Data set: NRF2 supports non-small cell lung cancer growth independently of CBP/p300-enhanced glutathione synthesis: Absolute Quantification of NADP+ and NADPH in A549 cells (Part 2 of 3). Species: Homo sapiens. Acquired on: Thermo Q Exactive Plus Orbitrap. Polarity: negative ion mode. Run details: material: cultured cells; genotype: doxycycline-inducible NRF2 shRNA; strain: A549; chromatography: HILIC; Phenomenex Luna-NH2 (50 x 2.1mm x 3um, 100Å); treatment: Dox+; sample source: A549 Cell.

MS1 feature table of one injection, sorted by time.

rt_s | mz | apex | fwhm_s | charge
85 | 222.937 | 1.0e5 | 3 | -
86 | 333.060 | 7.2e5 | 3 | 1
86 | 248.940 | 1.4e5 | 8 | -
86 | 357.104 | 9.8e4 | 3 | -
86 | 236.919 | 1.8e5 | 7 | -
86 | 278.987 | 1.8e5 | 12 | -
87 | 132.031 | 9.3e5 | 2 | -
87 | 262.955 | 5.7e5 | 9 | 1
87 | 287.052 | 2.4e5 | 11 | 1
87 | 328.985 | 2.1e5 | 7 | -
87 | 204.913 | 1.9e5 | 6 | -
87 | 265.996 | 1.5e5 | 10 | -
87 | 278.929 | 1.4e5 | 9 | -
87 | 232.966 | 1.3e5 | 7 | -
87 | 248.997 | 1.1e5 | 8 | -
87 | 142.996 | 1.1e5 | 6 | -
87 | 273.128 | 1.0e5 | 3 | -
87 | 426.962 | 9.4e4 | 7 | -
87 | 302.891 | 8.1e4 | 5 | -
87 | 318.922 | 7.7e4 | 6 | -
87 | 330.943 | 7.1e4 | 6 | -
87 | 182.968 | 6.6e4 | 8 | -
87 | 246.981 | 5.8e5 | 9 | -
87 | 166.994 | 5.2e5 | 10 | -
87 | 220.945 | 4.6e5 | 8 | -
87 | 204.971 | 2.8e5 | 8 | -
87 | 108.007 | 1.0e5 | 7 | -
87 | 354.973 | 8.7e4 | 16 | -
87 | 254.968 | 7.3e4 | 11 | -
87 | 410.988 | 7.2e4 | 6 | -
87 | 114.981 | 6.8e4 | 9 | -
87 | 99.007 | 1.6e6 | 13 | 1
87 | 220.887 | 2.2e5 | 7 | -
87 | 344.958 | 2.2e5 | 7 | -
87 | 302.948 | 1.4e5 | 7 | -
87 | 286.974 | 1.3e5 | 6 | -
87 | 137.997 | 8.4e4 | 12 | -
87 | 286.917 | 6.9e4 | 6 | -
88 | 160.977 | 5.5e5 | 22 | -
88 | 84.951 | 3.7e5 | 3 | -
88 | 263.013 | 3.5e5 | 13 | -
88 | 345.016 | 1.1e5 | 9 | -
88 | 84.991 | 9.8e4 | 9 | -
88 | 158.971 | 9.7e4 | 7 | -
88 | 360.990 | 7.4e4 | 7 | -
88 | 206.929 | 7.1e4 | 6 | -
88 | 198.955 | 8.0e4 | 10 | -
88 | 384.951 | 6.6e4 | 6 | -
88 | 175.043 | 1.1e6 | 3 | -
88 | 82.954 | 1.1e6 | 3 | -
89 | 151.026 | 9.2e5 | 2 | -
89 | 196.984 | 5.2e5 | 10 | -
89 | 182.013 | 1.5e5 | 7 | 1
89 | 360.933 | 1.0e5 | 7 | -
89 | 421.002 | 9.0e4 | 15 | -
89 | 258.921 | 7.8e4 | 13 | -
89 | 436.976 | 7.5e4 | 13 | -
89 | 61.021 | 7.3e4 | 6 | -
89 | 76.970 | 3.4e5 | 11 | -
89 | 338.999 | 1.7e5 | 14 | -
89 | 60.993 | 1.1e5 | 11 | -
89 | 96.977 | 8.7e4 | 10 | -
89 | 193.036 | 4.3e5 | 9 | 1
89 | 141.983 | 1.8e5 | 11 | -
89 | 116.929 | 1.3e5 | 61 | -
89 | 184.996 | 7.3e4 | 14 | -
90 | 82.954 | 1.4e6 | 1 | -
90 | 256.996 | 2.9e5 | 17 | -
90 | 111.020 | 7.7e4 | 9 | -
90 | 183.993 | 1.1e6 | 15 | -
90 | 135.971 | 1.1e6 | 5 | -
90 | 84.951 | 5.0e5 | 3 | -
90 | 169.978 | 1.6e5 | 12 | -
90 | 168.016 | 1.0e5 | 13 | -
90 | 241.146 | 7.2e4 | 28 | -
90 | 108.021 | 6.9e4 | 7 | -
91 | 151.026 | 1.5e6 | 6 | 1
91 | 154.013 | 9.1e5 | 9 | -
91 | 133.034 | 8.8e5 | 14 | -
92 | 71.014 | 1.1e5 | 16 | -
92 | 122.023 | 1.1e5 | 16 | -
92 | 215.983 | 6.7e4 | 8 | -
92 | 94.981 | 9.4e5 | 9 | -
92 | 114.020 | 1.3e5 | 12 | -
92 | 88.041 | 1.5e6 | 6 | 1
92 | 132.982 | 8.6e5 | 8 | -
92 | 312.002 | 2.6e5 | 15 | -
92 | 194.906 | 2.4e5 | 36 | -
92 | 272.970 | 1.3e5 | 11 | -
92 | 169.986 | 1.2e5 | 7 | -
92 | 323.047 | 1.0e5 | 4 | -
92 | 318.019 | 9.9e4 | 6 | -
92 | 305.997 | 9.8e4 | 7 | -
92 | 394.005 | 9.4e4 | 16 | -
92 | 200.018 | 7.6e4 | 6 | -
92 | 177.034 | 6.5e4 | 12 | -
92 | 361.003 | 6.3e4 | 6 | -
92 | 250.031 | 1.4e6 | 13 | -
92 | 214.034 | 7.7e5 | 15 | -
92 | 266.005 | 6.5e5 | 8 | -
92 | 184.002 | 6.4e5 | 9 | -
92 | 236.015 | 5.8e5 | 13 | -
92 | 251.989 | 2.9e5 | 9 | -
92 | 347.103 | 2.9e5 | 16 | 1
92 | 147.043 | 2.7e5 | 15 | -
92 | 337.063 | 2.4e5 | 5 | -
92 | 115.004 | 2.3e5 | 13 | -
92 | 341.991 | 1.6e5 | 12 | -
92 | 134.035 | 1.6e5 | 14 | -
92 | 375.019 | 1.2e5 | 4 | -
92 | 348.008 | 1.1e5 | 5 | -
92 | 281.979 | 1.0e5 | 6 | -
92 | 248.007 | 7.7e4 | 12 | -
92 | 327.976 | 6.2e4 | 9 | -
93 | 229.998 | 1.1e6 | 15 | -
93 | 315.081 | 5.4e5 | 5 | 1
93 | 301.066 | 2.4e5 | 5 | -
93 | 332.034 | 1.7e5 | 12 | -
93 | 320.011 | 1.6e5 | 14 | -
93 | 230.007 | 1.5e5 | 9 | -
93 | 353.028 | 1.3e5 | 4 | -
93 | 353.038 | 1.2e5 | 4 | -
93 | 290.024 | 1.1e5 | 7 | -
93 | 317.030 | 8.0e4 | 7 | -
93 | 371.969 | 6.5e4 | 6 | -
93 | 169.031 | 2.7e5 | 11 | -
94 | 359.045 | 1.1e5 | 5 | -
94 | 251.034 | 1.1e5 | 7 | -
94 | 331.055 | 9.9e4 | 4 | -
94 | 129.020 | 7.5e4 | 16 | -
94 | 100.041 | 7.4e4 | 6 | -
94 | 94.981 | 9.1e5 | 5 | -
94 | 245.017 | 2.5e5 | 15 | -
94 | 423.995 | 9.7e4 | 14 | -
94 | 202.004 | 6.7e4 | 5 | -
94 | 662.103 | 1.1e6 | 14 | 1
94 | 326.017 | 7.4e5 | 15 | 1
94 | 540.055 | 2.8e5 | 9 | 1
94 | 408.021 | 2.3e5 | 15 | 1
94 | 331.046 | 1.4e5 | 8 | -
94 | 744.106 | 1.2e5 | 14 | 1
95 | 132.025 | 1.1e5 | 5 | -
95 | 231.002 | 7.3e4 | 12 | -
95 | 132.982 | 9.2e5 | 3 | -
96 | 135.971 | 8.6e5 | 1 | -
96 | 88.041 | 1.3e6 | 9 | -
96 | 146.059 | 6.2e4 | 11 | -
96 | 132.036 | 9.2e4 | 3 | -
97 | 175.043 | 1.4e6 | 9 | -
98 | 160.062 | 7.2e4 | 14 | -
99 | 94.981 | 8.9e5 | 3 | -
99 | 132.982 | 8.6e5 | 5 | -
99 | 176.844 | 6.4e4 | 12 | -
99 | 141.012 | 2.9e5 | 6 | -
99 | 99.007 | 8.0e5 | 4 | -
100 | 490.024 | 7.9e4 | 13 | -
100 | 126.906 | 7.7e4 | 36 | -
100 | 134.048 | 6.2e4 | 11 | -
100 | 76.970 | 3.6e5 | 8 | -
100 | 301.167 | 9.2e4 | 44 | -
100 | 61.021 | 9.0e4 | 17 | -
100 | 215.037 | 6.5e4 | 14 | -
100 | 164.003 | 6.4e4 | 24 | -
100 | 172.081 | 3.3e5 | 14 | -
100 | 199.171 | 1.0e5 | 44 | -
101 | 94.981 | 8.6e5 | 2 | -
101 | 60.020 | 7.8e4 | 4 | -
102 | 402.003 | 1.1e5 | 14 | -
102 | 129.056 | 8.2e4 | 17 | -
102 | 227.202 | 8.1e4 | 38 | -
102 | 91.030 | 7.5e4 | 24 | -
102 | 135.971 | 1.0e6 | 5 | -
102 | 157.124 | 1.6e5 | 113 | -
103 | 84.951 | 9.4e5 | 12 | -
103 | 148.008 | 8.4e5 | 67 | -
103 | 80.965 | 8.4e4 | 19 | -
104 | 94.981 | 9.3e5 | 3 | -
104 | 175.043 | 1.7e6 | 7 | -
105 | 175.043 | 1.7e6 | 5 | -
105 | 135.972 | 9.0e5 | 2 | -
106 | 84.951 | 1.1e6 | 6 | -
106 | 94.981 | 9.7e5 | 2 | -
106 | 76.970 | 3.3e5 | 6 | -
106 | 99.007 | 4.5e5 | 3 | -
107 | 124.002 | 2.3e5 | 29 | -
107 | 167.021 | 2.1e5 | 10 | -
107 | 131.062 | 1.0e5 | 28 | -
107 | 173.108 | 9.6e4 | 28 | -
107 | 94.981 | 9.0e5 | 2 | -
107 | 112.986 | 4.8e5 | 23 | -
107 | 83.025 | 3.4e5 | 71 | -
107 | 172.082 | 3.3e5 | 13 | -
107 | 105.046 | 1.2e5 | 26 | -
107 | 181.992 | 6.5e4 | 10 | -
108 | 305.023 | 3.8e5 | 22 | 1
108 | 320.997 | 1.3e5 | 11 | -
108 | 202.977 | 7.0e4 | 4 | -
108 | 268.182 | 1.3e5 | 25 | -
108 | 291.008 | 1.2e5 | 17 | -
109 | 76.970 | 3.4e5 | 3 | -
109 | 463.013 | 3.0e5 | 17 | 1
109 | 316.978 | 7.0e4 | 8 | -
109 | 94.981 | 9.2e5 | 2 | -
109 | 143.021 | 5.8e5 | 20 | -
109 | 73.030 | 5.1e5 | 32 | -
109 | 84.951 | 9.3e5 | 2 | -
109 | 366.994 | 3.3e5 | 18 | 1
109 | 172.081 | 3.0e5 | 10 | -
109 | 129.006 | 8.6e4 | 17 | -
109 | 126.997 | 6.5e4 | 10 | -
110 | 132.982 | 1.2e6 | 6 | -
110 | 192.959 | 7.9e4 | 16 | -
110 | 202.978 | 9.0e4 | 8 | -
110 | 60.020 | 6.5e4 | 2 | -
111 | 216.983 | 1.1e5 | 13 | -
111 | 216.974 | 7.4e4 | 2 | -
111 | 141.030 | 6.3e4 | 11 | -
111 | 141.002 | 6.3e4 | 1 | -
111 | 314.981 | 7.3e5 | 24 | 1
111 | 396.983 | 2.9e5 | 29 | -
111 | 472.970 | 1.0e5 | 14 | -
111 | 524.983 | 7.6e4 | 13 | -
111 | 175.043 | 1.4e6 | 4 | -
111 | 204.991 | 1.6e5 | 22 | -
112 | 94.981 | 9.6e5 | 3 | -
112 | 84.951 | 9.1e5 | 1 | -
112 | 204.983 | 9.5e4 | 15 | -
112 | 76.970 | 3.1e5 | 2 | -
112 | 382.013 | 1.4e5 | 15 | -
112 | 285.994 | 1.1e5 | 19 | -
112 | 176.997 | 8.6e4 | 22 | -
112 | 545.016 | 8.4e4 | 17 | -
113 | 135.972 | 8.0e5 | 2 | -
113 | 217.012 | 6.7e5 | 17 | -
113 | 141.024 | 4.1e5 | 1 | -
113 | 222.000 | 1.5e5 | 44 | -
113 | 301.011 | 1.3e5 | 24 | -
113 | 217.027 | 8.8e4 | 18 | -
113 | 65.015 | 1.4e6 | 2 | -
113 | 216.986 | 1.4e5 | 41 | -
114 | 302.999 | 1.4e5 | 32 | -
114 | 361.981 | 1.0e5 | 17 | -
114 | 202.980 | 7.9e4 | 8 | -
114 | 554.973 | 7.6e4 | 11 | -
114 | 84.951 | 8.9e5 | 3 | -
114 | 216.995 | 6.3e5 | 28 | -
114 | 621.002 | 1.0e5 | 13 | -
114 | 175.043 | 1.4e6 | 2 | -
114 | 381.010 | 1.1e6 | 20 | -
114 | 135.972 | 8.0e5 | 2 | -
114 | 203.991 | 6.6e5 | 34 | -
114 | 76.970 | 3.5e5 | 4 | -
114 | 378.985 | 1.8e5 | 17 | -
114 | 478.987 | 1.3e5 | 14 | -
115 | 332.982 | 1.7e5 | 14 | -
115 | 157.065 | 9.6e4 | 28 | -
115 | 65.015 | 1.7e6 | 2 | -
115 | 538.999 | 2.3e5 | 14 | -
115 | 219.999 | 1.4e5 | 29 | -
115 | 199.988 | 1.2e5 | 25 | -
115 | 132.982 | 1.4e6 | 6 | -
115 | 284.991 | 1.4e6 | 31 | -
115 | 219.007 | 1.2e6 | 44 | -
115 | 456.996 | 9.9e5 | 14 | 1
115 | 360.977 | 9.5e5 | 19 | -
115 | 218.999 | 6.6e5 | 48 | -
115 | 206.980 | 2.7e5 | 21 | -
115 | 532.983 | 1.8e5 | 12 | -
115 | 270.975 | 1.4e5 | 17 | -
115 | 448.998 | 1.3e5 | 16 | -
115 | 68.014 | 9.2e4 | 33 | -
115 | 614.986 | 8.4e4 | 13 | -
116 | 65.015 | 1.5e6 | 3 | -
116 | 172.081 | 3.0e5 | 16 | -
116 | 90.972 | 1.6e5 | 42 | -
116 | 414.985 | 1.3e5 | 12 | -
116 | 346.961 | 9.0e4 | 13 | -
116 | 442.980 | 2.1e5 | 15 | 1
116 | 496.988 | 1.2e5 | 13 | -
117 | 202.030 | 8.7e4 | 3 | -
117 | 220.011 | 8.5e4 | 20 | -
118 | 135.972 | 7.0e5 | 2 | -
118 | 60.020 | 7.1e4 | 2 | -
118 | 202.996 | 7.0e4 | 16 | -
118 | 84.951 | 1.1e6 | 4 | -
118 | 216.989 | 2.5e5 | 43 | -
118 | 178.986 | 1.9e5 | 21 | -
119 | 304.061 | 9.8e4 | 10 | -
119 | 224.993 | 2.1e5 | 37 | -
119 | 189.008 | 8.1e4 | 15 | -
119 | 94.981 | 1.1e6 | 4 | -
119 | 78.959 | 4.0e5 | 2 | -
119 | 114.056 | 7.7e4 | 77 | -
120 | 175.996 | 3.6e5 | 42 | -
120 | 84.951 | 1.0e6 | 3 | -
120 | 78.959 | 1.2e6 | 1 | -
120 | 73.030 | 5.1e5 | 10 | -
120 | 271.105 | 8.6e4 | 5 | -
120 | 216.983 | 8.5e4 | 4 | -
120 | 286.912 | 6.7e4 | 10 | -
120 | 311.098 | 6.1e4 | 3 | -
121 | 289.116 | 3.0e5 | 4 | 1
121 | 128.036 | 1.4e5 | 2 | -
121 | 99.007 | 3.5e5 | 4 | -
121 | 68.996 | 1.9e5 | 105 | -
121 | 387.117 | 1.6e5 | 3 | -
121 | 280.974 | 8.7e4 | 7 | -
121 | 94.981 | 1.2e6 | 3 | -
121 | 406.086 | 1.2e5 | 5 | -
122 | 65.015 | 1.2e6 | 2 | -
122 | 76.970 | 4.1e5 | 4 | -
122 | 207.070 | 2.2e5 | 48 | -
122 | 158.046 | 8.8e4 | 62 | -
122 | 362.978 | 7.5e4 | 6 | -
122 | 202.998 | 6.3e4 | 11 | -
122 | 422.051 | 2.8e5 | 5 | 1
122 | 122.986 | 2.3e5 | 6 | -
122 | 504.055 | 1.6e5 | 5 | -
122 | 498.038 | 1.3e5 | 4 | -
122 | 178.973 | 8.8e4 | 3 | -
122 | 96.970 | 8.5e4 | 4 | -
122 | 445.054 | 7.0e4 | 4 | -
122 | 119.017 | 6.3e4 | 17 | -
122 | 258.039 | 6.1e4 | 6 | -
122 | 132.982 | 1.2e6 | 2 | -
122 | 324.083 | 7.7e5 | 5 | 1
122 | 400.069 | 4.8e5 | 5 | -
122 | 195.051 | 2.9e5 | 17 | -
122 | 225.065 | 2.3e5 | 5 | -
122 | 179.056 | 2.1e5 | 28 | -
122 | 489.144 | 2.0e5 | 7 | -
122 | 310.067 | 1.6e5 | 5 | -
122 | 407.281 | 1.4e5 | 11 | -
122 | 340.057 | 1.2e5 | 5 | -
122 | 482.073 | 1.0e5 | 3 | -
122 | 386.054 | 9.3e4 | 4 | -
122 | 176.989 | 6.3e4 | 25 | -
123 | 141.012 | 4.0e5 | 8 | -
123 | 187.010 | 3.2e5 | 40 | -
123 | 425.146 | 1.1e5 | 3 | -
123 | 428.068 | 7.1e4 | 5 | -
123 | 143.046 | 1.9e5 | 5 | -
123 | 514.304 | 6.5e4 | 9 | -
124 | 65.015 | 1.2e6 | 2 | -
124 | 433.297 | 1.8e5 | 17 | -
124 | 419.282 | 1.3e5 | 12 | -
124 | 216.983 | 9.6e4 | 5 | -
124 | 580.041 | 8.0e4 | 5 | -
124 | 203.030 | 6.6e4 | 22 | -
124 | 73.030 | 4.6e5 | 1 | -
124 | 149.046 | 7.9e4 | 5 | -
124 | 468.286 | 7.6e4 | 20 | -
124 | 157.036 | 8.9e4 | 19 | -
124 | 274.094 | 6.9e4 | 8 | -
125 | 132.982 | 1.2e6 | 5 | -
125 | 587.112 | 7.7e4 | 7 | -
125 | 360.017 | 7.2e4 | 18 | -
125 | 449.291 | 1.1e5 | 9 | -
125 | 217.023 | 8.9e4 | 30 | -
125 | 537.344 | 8.2e4 | 13 | -
125 | 135.057 | 6.8e4 | 11 | -
125 | 78.959 | 1.6e6 | 2 | -
125 | 260.089 | 1.3e5 | 10 | -
126 | 143.046 | 2.4e5 | 3 | -
126 | 271.086 | 4.8e5 | 24 | -
126 | 210.089 | 4.3e5 | 10 | 1
126 | 472.032 | 1.1e5 | 8 | -
126 | 388.067 | 9.7e4 | 7 | -
126 | 231.019 | 6.4e4 | 24 | -
126 | 197.057 | 6.1e4 | 10 | -
126 | 288.066 | 9.2e5 | 8 | 1
126 | 254.079 | 7.7e5 | 9 | 1
126 | 344.033 | 7.6e5 | 10 | 1
126 | 486.048 | 6.5e5 | 10 | 1
126 | 511.329 | 3.8e5 | 37 | 1
126 | 410.062 | 2.9e5 | 13 | -
126 | 76.521 | 2.4e5 | 9 | -
126 | 390.029 | 2.0e5 | 10 | 1
126 | 432.044 | 1.9e5 | 8 | -
126 | 426.026 | 1.9e5 | 11 | -
126 | 366.014 | 1.7e5 | 8 | -
126 | 613.161 | 1.5e5 | 7 | -
126 | 511.125 | 1.4e5 | 6 | -
126 | 508.030 | 1.4e5 | 11 | -
126 | 177.034 | 1.2e5 | 11 | -
126 | 523.329 | 1.1e5 | 19 | -
126 | 590.033 | 9.9e4 | 10 | -
126 | 258.922 | 9.1e4 | 7 | -
126 | 325.049 | 8.4e4 | 2 | -
126 | 61.020 | 8.2e4 | 3 | -
126 | 179.047 | 7.7e4 | 11 | -
126 | 644.038 | 7.3e4 | 11 | -
126 | 202.978 | 7.3e4 | 16 | -
126 | 584.017 | 7.0e4 | 3 | -
126 | 281.249 | 6.6e4 | 7 | -
126 | 673.091 | 6.5e4 | 7 | -
127 | 350.041 | 6.4e5 | 12 | 1
127 | 217.014 | 5.7e5 | 5 | -
127 | 202.027 | 3.0e5 | 38 | -
127 | 344.023 | 1.3e5 | 9 | -
